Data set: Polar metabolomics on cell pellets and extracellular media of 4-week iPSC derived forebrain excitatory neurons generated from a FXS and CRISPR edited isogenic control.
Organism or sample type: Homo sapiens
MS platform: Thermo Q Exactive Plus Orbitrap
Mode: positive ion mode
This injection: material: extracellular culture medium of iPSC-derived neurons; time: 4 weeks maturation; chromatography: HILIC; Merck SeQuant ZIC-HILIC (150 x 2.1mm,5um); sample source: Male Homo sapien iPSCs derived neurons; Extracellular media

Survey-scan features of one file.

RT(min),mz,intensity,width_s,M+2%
0.12,227.139,2.8e4,9,-
0.15,224.112,9.1e4,100,-
0.19,920.310,3.1e4,9,-
0.19,400.888,2.8e4,12,-
0.19,272.186,2.6e4,12,-
0.22,204.139,2.7e4,10,-
0.24,515.413,3.7e4,16,-
0.24,209.129,3.6e4,13,-
0.24,218.104,3.6e4,22,-
0.24,164.107,3.1e4,15,-
0.27,121.084,3.8e4,26,-
0.27,173.137,3.5e4,12,-
0.27,200.201,3.3e4,33,-
0.27,264.196,2.7e4,13,-
0.29,125.108,2.9e5,110,-
0.29,187.098,5.7e4,109,-
0.29,285.335,3.6e4,32,-
0.29,380.337,3.5e4,13,-
0.29,186.088,3.2e4,7,-
0.32,192.077,4.4e4,13,-
0.32,171.077,3.7e4,10,-
0.32,203.122,3.6e4,15,-
0.32,204.102,3.5e4,32,-
0.32,306.073,3.4e4,9,-
0.32,106.066,3.1e4,10,-
0.32,184.097,3.0e4,17,-
0.34,130.154,1.3e5,23,-
0.34,272.259,3.6e4,10,-
0.34,176.107,3.4e4,22,-
0.34,332.280,3.3e4,19,-
0.34,139.062,3.2e4,23,-
0.39,126.078,3.3e4,20,-
0.41,130.149,5.1e4,20,-
0.41,173.082,4.1e4,17,-
0.44,130.164,1.4e5,31,-
0.44,169.109,4.3e4,25,-
0.44,130.111,3.0e4,12,-
0.46,130.166,6.6e4,36,-
0.46,196.108,4.5e4,48,-
0.46,150.027,3.8e4,31,-
0.49,680.479,3.7e4,44,-
0.49,177.102,3.7e4,39,-
0.51,130.163,1.5e5,20,-
0.51,130.154,1.5e5,22,-
0.51,130.169,6.4e4,16,-
0.51,149.108,4.1e4,36,-
0.51,209.103,3.1e4,9,-
0.53,107.061,4.0e5,105,-
0.53,109.076,2.9e5,125,-
0.53,127.123,2.7e5,48,-
0.53,148.087,1.6e5,122,-
0.53,157.170,1.0e5,44,-
0.53,160.902,4.7e4,35,-
0.53,128.090,4.6e4,39,-
0.53,233.079,4.5e4,38,-
0.53,173.092,4.5e4,105,-
0.53,124.112,3.9e4,17,-
0.53,236.073,3.9e4,48,-
0.53,846.291,3.8e4,51,-
0.53,179.082,3.7e4,23,-
0.53,100.087,3.7e4,25,-
0.53,96.064,3.6e4,9,-
0.53,198.185,3.6e4,31,-
0.53,182.129,3.5e4,13,-
0.53,186.185,3.4e4,23,-
0.53,95.024,3.2e4,17,-
0.56,135.081,4.7e4,61,-
0.56,251.201,3.8e4,9,-
0.56,81.071,3.5e4,51,-
0.58,123.081,3.8e4,13,-
0.58,204.124,3.6e4,22,-
0.58,89.060,3.6e4,10,-
0.58,194.129,3.3e4,16,-
0.61,158.118,3.5e5,62,-
0.61,146.980,2.0e5,121,-
0.61,112.112,1.4e5,119,-
0.61,74.072,1.0e5,51,-
0.61,110.097,8.7e4,99,-
0.61,205.109,5.6e4,109,-
0.61,74.080,4.3e4,36,-
0.61,232.170,4.0e4,90,-
0.61,209.129,4.0e4,25,-
0.61,154.061,3.9e4,31,-
0.63,134.071,1.5e5,121,-
0.63,130.155,1.2e5,19,-
0.63,192.077,4.3e4,36,-
0.63,107.086,2.7e4,13,-
0.65,113.083,4.5e4,36,-
0.65,209.165,4.2e4,17,-
0.65,228.123,4.1e4,55,-
0.65,161.092,3.5e4,25,-
0.65,190.098,2.5e4,12,-
0.68,224.114,9.8e4,105,-
0.68,312.363,4.5e4,31,-
0.68,186.088,3.4e4,13,-
0.68,181.134,3.0e4,12,-
0.70,161.071,4.3e4,38,-
0.70,150.092,3.9e4,26,-
0.70,173.137,3.4e4,19,-
0.73,213.233,7.1e4,28,-
